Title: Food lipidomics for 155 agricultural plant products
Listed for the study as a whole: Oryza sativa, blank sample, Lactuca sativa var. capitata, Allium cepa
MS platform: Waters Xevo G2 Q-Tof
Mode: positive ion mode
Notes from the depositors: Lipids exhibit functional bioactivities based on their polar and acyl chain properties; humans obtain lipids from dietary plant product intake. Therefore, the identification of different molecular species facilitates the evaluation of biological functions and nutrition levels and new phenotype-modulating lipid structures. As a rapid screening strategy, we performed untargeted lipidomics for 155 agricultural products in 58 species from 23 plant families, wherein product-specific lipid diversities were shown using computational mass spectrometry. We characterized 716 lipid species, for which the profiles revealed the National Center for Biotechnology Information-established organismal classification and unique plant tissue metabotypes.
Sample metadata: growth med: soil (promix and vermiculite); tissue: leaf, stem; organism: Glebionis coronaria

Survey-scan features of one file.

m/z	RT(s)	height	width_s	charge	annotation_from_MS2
139.915	15	1.8e3	2	-
334.068	16	3.1e4	5	1
318.094	17	8.6e3	6	-
145.051	17	3.0e3	7	-
291.048	17	2.6e3	5	-
127.041	17	1.9e3	6	-
259.023	17	1.8e3	4	-
366.173	17	1.5e3	7	-
313.139	18	2.6e4	6	1
180.087	18	4.9e3	6	-
371.146	18	2.8e3	3	-
163.061	18	1.7e3	6	-
441.142	20	1.6e3	4	-
202.122	20	1.5e3	3	-
251.074	21	6.8e3	6	1
197.119	21	1.8e3	6	-
225.148	22	2.1e3	4	-
233.130	22	2.3e3	5	-
211.134	23	2.2e3	7	-
331.081	24	3.3e3	8	-
235.079	26	5.2e4	16	-	C13H15O2S+
231.047	26	5.1e3	10	-
237.076	26	3.6e3	15	1
217.069	26	3.1e3	17	-
218.039	26	1.5e3	9	-
233.064	27	2.1e4	9	-
199.134	27	2.0e3	9	-
297.002	27	1.9e3	12	-
199.074	28	6.6e3	9	-
340.972	28	3.5e3	9	1
202.096	28	2.4e3	17	-
181.123	28	2.2e3	9	-
167.052	28	1.8e3	8	-
197.060	29	1.3e5	11	1
169.066	29	6.4e3	10	1
183.081	29	5.0e3	9	1
141.072	29	2.1e3	10	-
234.068	31	3.2e3	8	-
220.056	33	6.5e3	15	1
189.038	33	2.6e3	17	-
236.082	36	8.4e3	16	-
338.028	36	1.7e3	9	-
201.091	38	1.5e4	9	-	C13H13O2+
199.076	43	2.9e3	8	1
181.123	43	1.6e3	9	-
213.149	43	2.8e3	8	-
288.290	43	2.4e3	11	1
269.200	47	2.7e3	5	-
268.193	48	2.0e3	5	-
267.186	48	5.1e3	5	-
269.203	51	1.7e3	2	-
181.122	54	2.9e3	3	1
181.124	54	3.2e3	6	1
227.165	56	7.2e3	8	1
239.165	60	4.8e3	7	-
197.061	62	6.0e3	7	-
599.408	68	4.2e3	9	-
600.409	69	1.8e3	6	-
253.181	73	2.6e3	8	-
316.285	76	3.2e3	7	-
149.024	77	1.8e4	6	1
279.159	78	5.7e3	6	1
209.082	78	2.4e3	6	-
265.143	78	2.0e3	5	-
205.086	79	3.9e3	6	1
281.166	81	1.9e3	6	-
518.324	84	2.6e3	11	1
1008.297	85	2.3e3	3	2
1008.308	86	2.3e3	4	2
1008.051	86	2.1e3	4	2
497.310	89	2.7e3	6	-
409.273	89	5.7e3	5	1
318.300	89	4.4e3	5	1
515.323	94	1.9e3	5	-
537.304	95	5.7e3	10	1
261.220	95	2.4e3	5	-
353.268	95	1.7e4	6	1
532.348	95	9.3e3	9	1
520.339	95	9.3e3	6	1
583.413	95	5.8e3	9	1
335.260	95	1.6e3	10	1
1051.643	96	1.5e3	4	1
590.318	97	2.1e3	5	-
403.232	99	1.7e3	4	-
601.422	100	1.6e3	6	-
203.179	102	2.2e3	4	1
302.305	102	2.8e3	3	-
409.272	103	2.8e3	4	-
618.426	104	2.7e3	5	-
545.345	107	1.9e3	2	-
504.323	108	1.3e4	4	1
487.297	108	6.5e3	4	1
546.363	108	1.7e3	4	-
228.233	108	1.7e3	5	-
604.331	109	1.6e4	5	1
1004.302	111	1.8e4	5	1
1004.051	111	1.4e4	4	2
1004.800	111	1.0e4	4	-
1003.803	111	7.9e3	4	-
1338.068	111	1.5e3	4	3
